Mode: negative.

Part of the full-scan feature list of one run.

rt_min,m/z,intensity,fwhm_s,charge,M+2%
25.60,687.797,4.1e3,12,-,-
25.60,484.078,3.1e3,315,-,-
25.64,1312.584,1.3e4,10,1,-
25.64,207.060,4.0e3,156,-,-
25.64,471.209,1.7e3,18,-,-
25.68,662.179,8.4e3,15,2,-
25.68,794.819,6.7e3,12,2,-
25.68,755.810,2.9e3,10,2,-
25.68,1213.681,2.6e3,125,1,-
25.68,696.173,2.3e3,15,-,-
25.68,569.077,2.2e3,53,-,-
25.68,828.811,2.1e3,10,-,-
25.72,714.819,4.1e3,12,2,-
25.72,847.808,3.5e3,12,2,-
25.72,829.323,1.7e3,82,-,-
25.72,567.211,1.6e3,29,-,-
25.84,645.239,4.7e3,17,1,-
25.84,751.217,3.3e3,17,1,63
25.84,448.117,2.3e3,485,-,-
25.84,593.210,2.1e3,33,-,-
25.84,528.902,1.7e3,483,-,-
25.89,711.253,2.5e3,18,1,-
25.89,287.953,1.6e3,329,-,-
25.97,222.956,3.2e3,206,-,-
25.97,1272.592,2.8e3,25,1,-
25.97,1290.602,2.6e3,13,-,-
25.97,339.055,1.6e3,228,-,-
26.02,1244.596,2.3e3,10,-,-
26.02,445.032,2.1e3,71,-,-
26.06,160.957,6.2e3,35,-,-
26.10,590.055,6.5e3,519,-,-
26.10,1049.295,4.0e3,92,-,-
26.10,473.203,3.0e3,20,-,-
26.10,225.062,2.8e3,76,-,-
26.10,855.185,2.4e3,10,-,-
26.10,660.040,1.7e3,18,-,-
26.13,1488.563,8.8e3,11,1,104
26.13,766.780,8.7e3,11,2,-
26.13,674.784,6.9e3,11,2,-
26.13,1372.560,6.5e3,11,1,74
26.13,1350.522,6.4e3,11,1,-
26.13,1402.082,6.3e3,6,2,-
26.13,656.796,3.7e3,11,-,-
26.13,1398.563,3.4e3,8,-,-
26.13,1366.568,3.2e3,11,-,-
26.13,1444.559,3.0e3,11,-,-
26.13,1100.688,2.3e3,17,-,-
26.13,221.963,2.0e3,407,-,-
26.13,698.214,1.9e3,15,-,-
26.17,713.792,1.1e4,11,2,-
26.17,1315.092,1.0e4,11,-,-
26.17,1349.096,9.5e3,11,1,-
26.17,657.300,8.7e3,11,2,-
26.17,1268.590,6.0e3,11,1,-
26.17,162.954,5.1e3,221,-,-
26.17,713.139,4.5e3,20,1,68
26.17,820.298,4.4e3,15,1,-
26.17,1358.639,3.9e3,11,-,-
26.17,607.163,3.5e3,18,-,-
26.17,507.165,3.1e3,18,-,-
26.17,943.384,3.0e3,11,-,-
26.17,697.257,2.9e3,13,-,-
26.17,1051.295,2.6e3,75,-,-
26.17,601.146,2.5e3,15,-,-
26.17,437.667,1.9e3,73,-,-
26.17,878.337,1.6e3,13,-,-
26.20,691.158,1.1e4,20,1,60
26.20,221.067,2.5e3,18,-,-
26.20,431.193,2.0e3,23,-,-
26.20,529.145,1.9e3,17,-,-
26.20,381.132,1.7e3,43,-,-
26.27,839.228,7.5e3,14,1,-
26.27,658.794,7.3e3,13,-,-
26.27,1272.589,7.3e3,11,1,27
26.27,729.330,4.0e3,14,1,32
26.27,913.323,2.4e3,9,-,-
26.27,186.114,2.0e3,14,-,-
26.27,663.162,1.8e3,11,-,-
26.27,505.194,1.6e3,9,-,-
26.31,748.827,7.0e3,14,2,-
26.31,761.341,5.0e3,14,1,-
26.31,391.162,3.4e3,21,-,-
26.31,715.335,3.3e3,14,-,-
26.31,346.677,3.2e3,11,-,-
26.31,783.322,2.0e3,9,-,-
26.31,433.209,1.7e3,12,-,-
26.31,915.320,1.6e3,9,-,-
26.31,403.162,1.6e3,14,-,-
26.31,287.953,1.5e3,164,-,-
26.31,231.120,1.5e3,9,-,-
26.35,504.210,2.2e3,27,-,-
26.35,565.157,1.8e3,15,-,-
26.39,516.246,4.3e3,17,-,-
26.44,438.933,3.4e3,511,-,-
26.44,350.918,2.7e3,506,-,-
26.44,337.093,2.6e3,18,-,-
26.44,600.100,1.6e3,530,-,-
26.52,658.794,1.1e4,13,2,-
26.52,394.109,9.5e3,1094,-,-
26.52,692.788,2.4e3,13,2,-
